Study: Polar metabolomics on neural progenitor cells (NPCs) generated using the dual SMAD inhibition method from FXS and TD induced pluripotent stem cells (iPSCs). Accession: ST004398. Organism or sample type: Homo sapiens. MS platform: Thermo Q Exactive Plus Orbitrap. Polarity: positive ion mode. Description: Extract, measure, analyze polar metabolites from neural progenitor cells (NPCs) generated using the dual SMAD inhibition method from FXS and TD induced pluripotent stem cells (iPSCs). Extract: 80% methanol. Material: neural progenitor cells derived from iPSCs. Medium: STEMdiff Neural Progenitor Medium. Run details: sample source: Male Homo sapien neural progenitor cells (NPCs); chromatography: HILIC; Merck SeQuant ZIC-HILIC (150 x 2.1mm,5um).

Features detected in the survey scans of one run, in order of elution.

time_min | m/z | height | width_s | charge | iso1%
14.94 | 126.103 | 3.7e4 | 13 | - | -
14.94 | 226.904 | 3.4e4 | 13 | - | -
14.94 | 201.112 | 3.3e4 | 12 | - | -
14.96 | 178.097 | 4.8e4 | 25 | - | -
14.96 | 226.180 | 4.0e4 | 50 | - | -
14.96 | 147.055 | 3.7e4 | 29 | - | -
14.96 | 238.167 | 3.5e4 | 9 | - | -
14.96 | 130.098 | 3.2e4 | 9 | - | -
14.99 | 111.081 | 4.4e4 | 30 | - | -
15.01 | 97.084 | 5.0e4 | 40 | - | -
15.01 | 123.092 | 4.8e4 | 32 | - | -
15.01 | 236.149 | 4.7e4 | 23 | - | -
15.01 | 181.086 | 4.5e4 | 53 | - | -
15.01 | 398.232 | 3.9e4 | 10 | - | -
15.01 | 198.124 | 3.7e4 | 10 | - | -
15.03 | 223.954 | 1.6e5 | 190 | - | -
15.03 | 436.341 | 3.9e4 | 29 | - | -
15.03 | 137.096 | 3.5e4 | 43 | - | -
15.03 | 225.148 | 3.3e4 | 14 | - | -
15.06 | 167.081 | 4.2e4 | 65 | - | -
15.08 | 285.200 | 4.3e4 | 16 | - | -
15.08 | 139.112 | 4.0e4 | 12 | - | -
15.08 | 255.195 | 3.6e4 | 14 | - | -
15.11 | 123.007 | 3.5e4 | 16 | - | -
15.11 | 252.144 | 3.2e4 | 12 | - | -
15.13 | 82.066 | 4.1e4 | 16 | - | -
15.13 | 140.071 | 3.9e4 | 46 | - | -
15.13 | 254.175 | 3.3e4 | 13 | - | -
15.13 | 202.918 | 3.3e4 | 12 | - | -
15.16 | 181.031 | 9.4e4 | 157 | - | -
15.16 | 246.170 | 4.9e4 | 25 | - | -
15.16 | 452.880 | 4.2e4 | 35 | - | -
15.16 | 171.156 | 3.7e4 | 6 | - | -
15.16 | 93.070 | 3.3e4 | 10 | - | -
15.16 | 183.138 | 3.0e4 | 10 | - | -
15.18 | 204.123 | 3.6e4 | 13 | - | -
15.20 | 137.107 | 4.7e4 | 30 | - | -
15.20 | 157.086 | 4.1e4 | 45 | - | -
15.20 | 315.272 | 3.8e4 | 38 | - | -
15.20 | 157.170 | 3.2e4 | 14 | - | -
15.23 | 120.089 | 5.0e4 | 61 | - | -
15.23 | 255.232 | 4.8e4 | 19 | - | -
15.23 | 238.167 | 3.8e4 | 23 | - | -
15.23 | 302.966 | 3.4e4 | 26 | - | -
15.25 | 239.106 | 2.7e5 | 6 | - | -
15.25 | 268.211 | 8.9e4 | 64 | - | -
15.25 | 193.095 | 4.5e4 | 46 | - | -
15.28 | 204.007 | 4.2e4 | 13 | - | -
15.28 | 227.164 | 3.9e4 | 9 | - | -
15.28 | 255.159 | 3.6e4 | 16 | - | -
15.30 | 274.944 | 4.1e4 | 19 | - | -
15.30 | 223.154 | 3.6e4 | 10 | - | -
15.30 | 227.127 | 3.5e4 | 22 | - | -
15.30 | 226.904 | 3.5e4 | 19 | - | -
15.32 | 132.077 | 4.6e5 | 7 | - | -
15.32 | 155.982 | 4.7e4 | 48 | - | -
15.32 | 232.169 | 3.7e4 | 14 | - | -
15.35 | 195.974 | 5.2e4 | 151 | - | -
15.35 | 330.073 | 4.5e4 | 58 | - | -
15.35 | 171.141 | 4.2e4 | 121 | - | -
15.35 | 117.074 | 4.1e4 | 20 | - | -
15.35 | 198.124 | 4.0e4 | 17 | - | -
15.35 | 243.178 | 4.0e4 | 49 | - | -
15.35 | 202.918 | 3.7e4 | 12 | - | -
15.35 | 161.082 | 3.4e4 | 23 | - | -
15.37 | 171.157 | 4.8e4 | 43 | - | -
15.37 | 171.102 | 4.3e4 | 22 | - | -
15.37 | 123.060 | 4.2e4 | 52 | - | -
15.37 | 250.201 | 4.1e4 | 14 | - | -
15.37 | 173.128 | 4.0e4 | 20 | - | -
15.40 | 133.086 | 3.9e4 | 19 | - | -
15.40 | 225.185 | 3.4e4 | 19 | - | -
15.40 | 139.112 | 3.3e4 | 12 | - | -
15.42 | 238.180 | 3.9e4 | 20 | - | -
15.42 | 377.926 | 3.7e4 | 19 | - | -
15.42 | 83.050 | 3.7e4 | 26 | - | -
15.44 | 454.869 | 6.0e4 | 128 | - | -
15.44 | 125.096 | 4.0e4 | 25 | - | -
15.44 | 313.175 | 3.3e4 | 9 | - | -
15.47 | 214.099 | 5.1e4 | 84 | - | -
15.47 | 197.117 | 4.8e4 | 69 | - | -
15.47 | 226.180 | 4.7e4 | 16 | - | -
15.47 | 183.149 | 4.3e4 | 39 | - | -
15.47 | 156.991 | 3.9e4 | 9 | - | -
15.52 | 115.076 | 4.0e4 | 16 | - | -
15.52 | 204.123 | 3.6e4 | 17 | - | -
15.52 | 229.235 | 3.6e4 | 23 | - | -
15.52 | 201.160 | 3.5e4 | 32 | - | -
15.54 | 311.945 | 6.8e4 | 123 | - | -
15.54 | 163.033 | 4.3e4 | 104 | - | -
15.54 | 151.075 | 3.3e4 | 13 | - | -
15.56 | 201.112 | 4.2e4 | 13 | - | -
15.56 | 143.070 | 3.7e4 | 13 | - | -
15.56 | 176.092 | 3.2e4 | 16 | - | -
15.59 | 380.241 | 4.3e4 | 32 | - | -
15.59 | 191.092 | 3.9e4 | 14 | - | -
15.61 | 74.096 | 1.5e5 | 12 | - | -
15.61 | 274.944 | 5.2e4 | 14 | - | -
15.61 | 233.967 | 5.0e4 | 72 | - | -
15.61 | 115.050 | 3.2e4 | 12 | - | -
15.61 | 129.070 | 3.2e4 | 14 | - | -
15.64 | 93.070 | 3.9e4 | 48 | - | -
15.66 | 201.123 | 6.1e4 | 13 | - | -
15.66 | 150.066 | 4.7e4 | 49 | - | -
15.66 | 258.170 | 3.6e4 | 14 | - | -
15.69 | 123.117 | 4.3e4 | 45 | - | -
15.69 | 255.195 | 4.0e4 | 23 | - | -
15.69 | 171.138 | 4.0e4 | 6 | - | -
15.69 | 75.094 | 3.6e4 | 10 | - | -
15.69 | 165.102 | 3.5e4 | 20 | - | -
15.71 | 234.148 | 3.4e4 | 10 | - | -
15.73 | 170.092 | 4.3e4 | 40 | - | -
15.73 | 297.242 | 4.2e4 | 39 | - | -
15.73 | 202.144 | 4.0e4 | 66 | - | -
15.73 | 85.040 | 3.6e4 | 23 | - | -
15.76 | 274.994 | 6.4e4 | 131 | - | -
15.76 | 153.066 | 4.4e4 | 35 | - | -
15.76 | 190.126 | 4.0e4 | 13 | - | -
15.76 | 223.154 | 4.0e4 | 13 | - | -
15.76 | 246.170 | 3.9e4 | 12 | - | -
15.76 | 133.086 | 3.9e4 | 14 | - | -
15.76 | 225.148 | 3.8e4 | 9 | - | -
15.76 | 193.143 | 3.6e4 | 10 | - | -
15.76 | 91.095 | 3.5e4 | 13 | - | -
15.78 | 256.983 | 7.1e4 | 157 | - | -
15.78 | 219.989 | 4.5e4 | 38 | - | -
15.78 | 186.008 | 4.3e4 | 17 | - | -
15.78 | 147.055 | 3.5e4 | 10 | - | -
15.78 | 137.096 | 3.2e4 | 16 | - | -
15.81 | 211.169 | 4.1e4 | 68 | - | -
15.83 | 389.345 | 4.8e4 | 58 | - | -
15.83 | 151.112 | 4.1e4 | 49 | - | -
15.83 | 199.096 | 3.9e4 | 30 | - | -
15.83 | 156.991 | 3.4e4 | 16 | - | -
15.85 | 378.900 | 5.3e4 | 66 | - | -
15.85 | 196.126 | 4.4e4 | 52 | - | -
15.85 | 193.108 | 4.1e4 | 12 | - | -
15.88 | 452.880 | 5.7e4 | 65 | - | -
15.88 | 209.117 | 4.7e4 | 51 | - | -
15.88 | 197.128 | 4.0e4 | 16 | - | -
15.90 | 199.108 | 4.4e4 | 36 | - | -
15.90 | 141.077 | 4.0e4 | 20 | - | -
15.90 | 176.092 | 3.6e4 | 12 | - | -
15.90 | 179.107 | 3.3e4 | 7 | - | -
15.93 | 275.175 | 3.8e4 | 10 | - | -
15.95 | 142.052 | 4.3e4 | 25 | - | -
15.95 | 75.064 | 3.5e4 | 22 | - | -
15.95 | 201.112 | 3.4e4 | 17 | - | -
15.97 | 236.149 | 4.4e4 | 48 | - | -
15.97 | 140.071 | 4.2e4 | 17 | - | -
15.97 | 208.169 | 4.2e4 | 66 | - | -
15.97 | 269.099 | 4.1e4 | 16 | - | -
15.97 | 285.200 | 3.8e4 | 19 | - | -
16.00 | 257.967 | 5.8e4 | 95 | - | -
16.00 | 192.102 | 4.7e4 | 7 | - | -
16.00 | 274.944 | 4.4e4 | 19 | - | -
16.00 | 239.932 | 4.0e4 | 25 | - | -
16.00 | 212.128 | 3.2e4 | 33 | - | -
16.02 | 114.128 | 5.6e4 | 186 | - | -
16.02 | 123.051 | 4.2e4 | 136 | - | -
16.02 | 238.180 | 3.8e4 | 13 | - | -
16.05 | 157.170 | 4.4e4 | 22 | - | -
16.05 | 181.086 | 3.9e4 | 48 | - | -
16.05 | 160.133 | 3.5e4 | 16 | - | -
16.07 | 171.157 | 4.1e4 | 16 | - | -
16.07 | 325.143 | 4.0e4 | 25 | - | -
16.07 | 251.070 | 3.6e4 | 7 | - | -
16.09 | 179.990 | 4.5e4 | 39 | - | -
16.09 | 232.169 | 4.3e4 | 12 | - | -
16.09 | 171.101 | 4.2e4 | 29 | - | -
16.09 | 219.989 | 3.9e4 | 22 | - | -
16.09 | 178.097 | 3.8e4 | 10 | - | -
16.09 | 193.095 | 3.6e4 | 10 | - | -
16.12 | 170.092 | 4.4e4 | 22 | - | -
16.12 | 137.096 | 3.9e4 | 14 | - | -
16.14 | 127.123 | 4.3e4 | 36 | - | -
16.14 | 252.159 | 3.6e4 | 13 | - | -
16.17 | 181.097 | 4.2e4 | 49 | - | -
16.17 | 182.023 | 3.4e4 | 13 | - | -
16.19 | 196.118 | 4.9e4 | 58 | - | -
16.19 | 82.066 | 4.6e4 | 38 | - | -
16.19 | 183.149 | 3.8e4 | 20 | - | -
16.19 | 315.272 | 3.0e4 | 7 | - | -
16.22 | 187.097 | 4.3e4 | 32 | - | -
16.22 | 257.152 | 3.6e4 | 9 | - | -
16.24 | 147.055 | 4.4e4 | 19 | - | -
16.24 | 123.117 | 4.2e4 | 12 | - | -
16.26 | 140.071 | 3.7e4 | 7 | - | -
16.29 | 193.108 | 4.9e4 | 7 | - | -
16.29 | 284.927 | 4.2e4 | 10 | - | -
16.29 | 150.066 | 4.1e4 | 7 | - | -
16.29 | 380.241 | 3.9e4 | 17 | - | -
16.29 | 185.128 | 3.7e4 | 13 | - | -
16.29 | 84.064 | 3.7e4 | 13 | - | -
16.29 | 198.123 | 3.6e4 | 13 | - | -
16.31 | 147.076 | 5.7e5 | 7 | - | -
16.31 | 132.077 | 3.7e5 | 9 | - | -
16.31 | 239.106 | 1.5e5 | 14 | - | -
16.41 | 274.944 | 5.4e4 | 12 | - | -
